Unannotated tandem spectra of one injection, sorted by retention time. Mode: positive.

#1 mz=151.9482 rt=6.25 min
- moderate: 89.062	105.010	108.963	123.953	128.942	132.957	133.060	135.051	135.090	140.951	144.995	146.974	151.950
- intense: 107.957

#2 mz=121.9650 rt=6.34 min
- faint: 113.965
- moderate: 80.930	99.947	102.946	104.888	107.029	108.937	110.018	111.037
- intense: 121.965

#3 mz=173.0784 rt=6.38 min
- moderate: 111.989	121.009	130.059	131.932	143.997	145.099	149.007	150.970	151.944	153.955	155.973	167.948
- intense: 149.943	173.080

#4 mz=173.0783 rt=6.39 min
- faint: 128.951	128.977	130.058	132.885	132.904	150.015	153.951
- moderate: 131.929	131.975	150.974	167.008	167.953
- intense: 149.940	173.079

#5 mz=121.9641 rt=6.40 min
- faint: 98.991	104.006	105.070	114.007
- moderate: 88.019	97.027	112.043	113.961
- intense: 121.965

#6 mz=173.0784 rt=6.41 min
- moderate: 85.062	130.062	134.964	142.973	150.013	150.976	151.982	155.948	155.959	164.973	167.954
- intense: 131.930	149.936	173.078

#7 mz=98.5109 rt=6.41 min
- faint: 81.935	85.995	86.007
- moderate: 77.996	86.865	90.944
- intense: 87.002	96.008

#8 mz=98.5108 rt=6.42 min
- moderate: 82.993	86.003	88.004	88.023	88.954	90.944	95.011	97.010
- intense: 87.001	96.008

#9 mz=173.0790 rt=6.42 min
- moderate: 81.070	90.901	98.997	113.936	113.961	131.930	146.029	148.976	149.005	150.014	155.973	158.060
- intense: 149.942	173.078

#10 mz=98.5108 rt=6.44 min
- faint: 89.960	90.948	91.934
- moderate: 77.997	86.006	88.001
- intense: 87.002	96.007

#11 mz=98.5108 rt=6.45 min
- faint: 79.016	81.958
- moderate: 77.994	86.008	90.947
- intense: 87.002	96.009

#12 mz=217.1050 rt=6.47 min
- moderate: 132.969	133.926	145.052	153.980	163.093	174.953	175.002	175.977	192.976	194.965	199.021	203.070	206.103
- intense: 217.103

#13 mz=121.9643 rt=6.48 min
- moderate: 91.030	111.938	111.955	113.960
- intense: 121.966

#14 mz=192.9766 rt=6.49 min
- moderate: 135.045	143.968	149.041	150.959	152.952	164.983	167.953	168.962	170.973	171.961	183.977
- intense: 107.959	151.948	169.960

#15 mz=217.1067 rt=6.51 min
- moderate: 133.929	147.024	151.940	152.924	160.086	176.911	192.961	192.984	193.013	193.977	194.110	194.926	207.167
- intense: 217.106

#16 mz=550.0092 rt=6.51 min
- moderate: 79.022	115.958	180.149	285.126	355.952	371.043	384.910	509.095	525.997	526.941	527.495	531.082	532.528
- intense: 526.998

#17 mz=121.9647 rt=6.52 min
- faint: 80.944	81.934	111.970	112.000
- moderate: 110.023	112.030	115.943	120.014
- intense: 121.965

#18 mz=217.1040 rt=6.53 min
- moderate: 84.042	85.028	126.045	133.925	149.065	152.936	157.934	168.999	174.958	176.910	182.206	193.984	202.987
- intense: 217.104

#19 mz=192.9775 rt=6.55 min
- moderate: 95.048	108.960	149.126	150.951	152.947	153.948	165.026	167.017	168.943	171.960
- intense: 107.958	151.949	169.959	170.961

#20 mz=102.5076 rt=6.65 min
- faint: 85.027
- moderate: 78.934	84.076	87.923	91.000	98.025	100.005
- intense: 79.019	88.022	97.027

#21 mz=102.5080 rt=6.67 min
- faint: 91.110
- moderate: 84.956	91.000	91.024
- intense: 79.015	88.021	97.026

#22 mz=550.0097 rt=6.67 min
- moderate: 114.963	119.078	172.959	453.920	525.449	525.855	525.987	526.508	527.495	530.995	538.483	539.015
- intense: 115.957	526.999

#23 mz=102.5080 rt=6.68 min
- faint: 80.929
- moderate: 79.018	88.124	89.022	91.000	96.883	97.026
- intense: 88.022

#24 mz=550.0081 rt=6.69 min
- moderate: 133.972	179.959	190.869	197.060	313.272	491.218	515.993	526.501	527.492	533.509	539.005	547.167	548.205
- intense: 526.994

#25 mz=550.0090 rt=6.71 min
- moderate: 133.969	189.011	278.913	417.125	436.934	519.517	526.494	527.488	528.864	536.995	541.902	543.245	545.466
- intense: 526.992

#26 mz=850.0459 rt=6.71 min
- moderate: 146.944	236.956	383.951	387.153	486.473	550.952	582.942	605.103	737.558	777.247	809.013	809.214
- intense: 807.994	850.039

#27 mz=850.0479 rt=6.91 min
- moderate: 129.109	251.035	314.105	447.962	495.100	513.085	567.172	594.049	619.752	756.129	782.022	807.910
- intense: 808.005	850.049

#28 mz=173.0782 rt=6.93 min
- moderate: 97.994	130.963	131.930	132.957	140.036	149.023	154.017	155.106	155.975	160.092	167.953
- intense: 149.940	150.013	173.079

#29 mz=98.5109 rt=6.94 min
- faint: 97.008
- moderate: 77.997	87.125	87.995	88.954	90.945	95.010	96.050
- intense: 87.002	96.009

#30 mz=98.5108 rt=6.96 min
- faint: 77.001	81.041	81.992	88.001	90.944
- moderate: 77.997	80.942	86.003
- intense: 87.002	96.008

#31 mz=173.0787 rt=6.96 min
- faint: 109.957	122.013	130.062	132.931	149.002	156.138
- moderate: 132.004	149.940	150.012	150.940	155.974	167.955
- intense: 131.928	173.079

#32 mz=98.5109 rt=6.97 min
- faint: 77.000	78.999	79.075
- moderate: 82.995	88.004
- intense: 87.003	96.008

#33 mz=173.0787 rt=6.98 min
- faint: 85.062
- moderate: 109.958	130.063	130.935	132.002	137.962	148.016	149.939	149.964	154.936	154.961	167.953
- intense: 131.927	173.077

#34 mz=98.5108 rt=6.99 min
- faint: 80.936	97.009
- moderate: 77.998	90.002	95.007
- intense: 86.004	87.003	96.008

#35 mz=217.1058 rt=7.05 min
- moderate: 114.016	133.925	151.944	155.972	166.982	176.988	192.007	194.921	195.115	196.124	201.090	203.073	207.919
- intense: 217.106

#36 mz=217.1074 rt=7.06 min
- moderate: 100.967	147.978	177.005	178.908	191.997	194.109	194.134	194.924	195.021	197.029	198.117	206.037	213.021
- intense: 217.105

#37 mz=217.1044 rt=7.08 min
- moderate: 85.026	86.959	131.953	133.927	136.119	144.063	169.952	174.958	178.908	194.931	195.020	198.982	213.211
- intense: 217.105

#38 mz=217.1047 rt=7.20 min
- moderate: 97.990	113.964	151.936	155.065	155.966	173.032	176.946	178.931	181.073	190.961	205.122	210.973	214.028
- intense: 217.105

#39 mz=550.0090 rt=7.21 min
- moderate: 115.956	123.952	131.973	133.971	210.016	342.828	361.102	407.818	450.958	486.712	514.450	532.018	545.952
- intense: 526.994

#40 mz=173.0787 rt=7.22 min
- faint: 116.003
- moderate: 125.967	131.931	132.965	137.036	150.014	151.926	153.949	154.949	154.970	161.098	167.952
- intense: 149.940	173.078

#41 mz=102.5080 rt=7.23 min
- faint: 100.006
- moderate: 91.002	91.022	97.024
- intense: 79.015	88.021

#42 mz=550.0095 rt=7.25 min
- moderate: 131.969	133.969	166.092	401.212	503.988	526.942	527.503	528.015	530.989	532.113	538.502	539.488
- intense: 115.957	526.996

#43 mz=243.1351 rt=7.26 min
- moderate: 115.979	142.162	149.923	160.969	177.975	179.041	184.955	193.003	197.003	199.093	207.178	209.928	225.171
- intense: 243.135

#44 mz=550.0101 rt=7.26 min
- moderate: 254.935	257.901	261.138	355.222	489.089	526.500	529.987	536.998
- intense: 115.957	133.967	525.984	526.993	527.494	530.996

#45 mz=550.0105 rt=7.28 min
- moderate: 115.959	145.996	212.962	321.928	470.997	486.349	504.950	526.943	537.999	538.501	547.313	548.023	548.185
- intense: 526.994

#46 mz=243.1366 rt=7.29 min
- moderate: 95.081	131.976	152.023	159.977	160.966	171.084	177.963	182.943	184.952	196.997	211.032	218.949	222.984
- intense: 243.136

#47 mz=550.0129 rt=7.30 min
- moderate: 115.956	247.934	249.928	267.260	276.893	316.858	319.932	348.991	362.967	417.920	460.743	507.553
- intense: 526.997	527.499

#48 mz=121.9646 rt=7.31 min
- faint: 80.930	103.070	103.948	110.906	111.935	112.014
- intense: 121.964

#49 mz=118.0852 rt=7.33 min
- moderate: 94.011
- intense: 118.085

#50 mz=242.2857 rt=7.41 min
- moderate: 80.947	105.049	158.930	162.015	176.940	178.976	184.043	188.123	194.967	195.013	203.135	205.986	237.006
- intense: 242.288

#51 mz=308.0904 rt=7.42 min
- moderate: 95.057	112.989	150.982	151.040	165.050	171.038	192.919	225.017	276.906	285.010	286.078	287.154
- intense: 285.072	303.088

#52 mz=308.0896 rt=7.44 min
- moderate: 151.033	197.010	199.041	237.956	240.904	242.149	261.050	261.966	263.179	306.298	308.089
- intense: 171.042	285.071	303.086

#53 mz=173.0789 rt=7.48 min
- moderate: 128.104	130.058	140.032	145.098	149.971	150.013	150.066	153.949	155.976	163.075	167.945
- intense: 131.928	149.941	173.078

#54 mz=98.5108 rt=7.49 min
- faint: 97.007
- moderate: 88.022	88.957	95.012
- intense: 87.003	96.009

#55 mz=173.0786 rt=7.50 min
- faint: 154.960
- moderate: 90.903	118.909	130.947	131.928	131.999	149.061	150.012	150.971	151.936	153.947	155.975
- intense: 149.942	173.077

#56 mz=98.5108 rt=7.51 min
- faint: 87.058	89.001	96.998
- moderate: 77.996
- intense: 87.002	96.008

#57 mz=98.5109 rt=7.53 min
- moderate: 77.996	86.005	90.070	90.946	95.010
- intense: 87.003	96.009

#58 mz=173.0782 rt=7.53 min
- moderate: 131.930	131.957	133.925	142.947	143.999	148.977	150.017	151.931	153.963	161.071	161.971	163.953
- intense: 149.940	173.079

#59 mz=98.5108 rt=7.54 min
- faint: 92.123	97.007
- moderate: 77.995	79.017	90.946	95.009
- intense: 87.003	96.010

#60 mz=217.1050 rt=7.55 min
- moderate: 133.927	135.925	151.977	157.018	166.954	174.993	175.019	176.956	179.074	192.978	200.810	204.062	212.991
- intense: 217.104

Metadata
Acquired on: maXis
Run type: blank
Dataset: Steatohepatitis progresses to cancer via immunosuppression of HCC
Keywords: HCC, NAFLD, NASH
